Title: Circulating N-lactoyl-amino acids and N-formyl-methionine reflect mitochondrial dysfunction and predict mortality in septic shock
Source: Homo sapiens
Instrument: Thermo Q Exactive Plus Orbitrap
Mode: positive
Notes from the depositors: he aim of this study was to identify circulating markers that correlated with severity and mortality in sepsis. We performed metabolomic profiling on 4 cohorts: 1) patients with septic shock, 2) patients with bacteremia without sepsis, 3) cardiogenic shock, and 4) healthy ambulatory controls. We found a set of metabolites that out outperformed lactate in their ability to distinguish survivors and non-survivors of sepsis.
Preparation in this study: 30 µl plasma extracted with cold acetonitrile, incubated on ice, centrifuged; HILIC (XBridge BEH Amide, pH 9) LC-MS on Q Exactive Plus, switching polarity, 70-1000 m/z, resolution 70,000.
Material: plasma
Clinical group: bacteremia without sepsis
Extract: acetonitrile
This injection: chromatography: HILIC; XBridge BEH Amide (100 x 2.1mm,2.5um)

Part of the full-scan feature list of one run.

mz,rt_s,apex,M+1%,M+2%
390.859,329,1.8e5,-,-
454.832,329,1.7e5,-,-
124.923,329,1.7e5,-,-
315.879,329,1.6e5,-,-
434.849,329,1.6e5,-,-
534.824,329,1.2e5,-,-
138.931,329,1.1e5,-,-
614.808,329,1.1e5,-,-
355.012,329,1.1e5,-,-
182.888,329,9.3e4,-,-
516.831,329,9.0e4,-,-
79.925,329,8.9e4,-,-
236.899,329,7.5e4,-,-
77.927,330,5.6e5,-,-
294.880,330,4.3e5,-,-
695.784,330,2.9e5,-,-
79.990,330,2.7e5,-,-
265.035,330,2.6e5,-,-
256.106,330,2.1e5,-,-
722.726,330,2.1e5,-,-
403.931,330,1.9e5,-,-
697.784,330,1.8e5,-,-
121.916,330,1.2e5,-,-
222.900,330,1.1e5,-,-
333.100,330,9.9e4,-,-
170.032,331,1.2e6,-,-
660.862,331,9.5e5,-,-
657.852,331,6.9e5,-,-
461.896,331,5.5e5,-,-
112.896,331,5.4e5,-,-
136.995,331,4.3e5,-,-
753.828,331,3.1e5,-,-
796.774,331,3.0e5,-,-
600.819,331,2.5e5,-,-
660.838,331,2.4e5,-,-
86.060,331,2.1e5,-,-
564.881,331,1.7e5,-,-
114.893,331,1.5e5,-,-
278.848,331,7.9e4,-,-
319.910,332,1.2e6,-,-
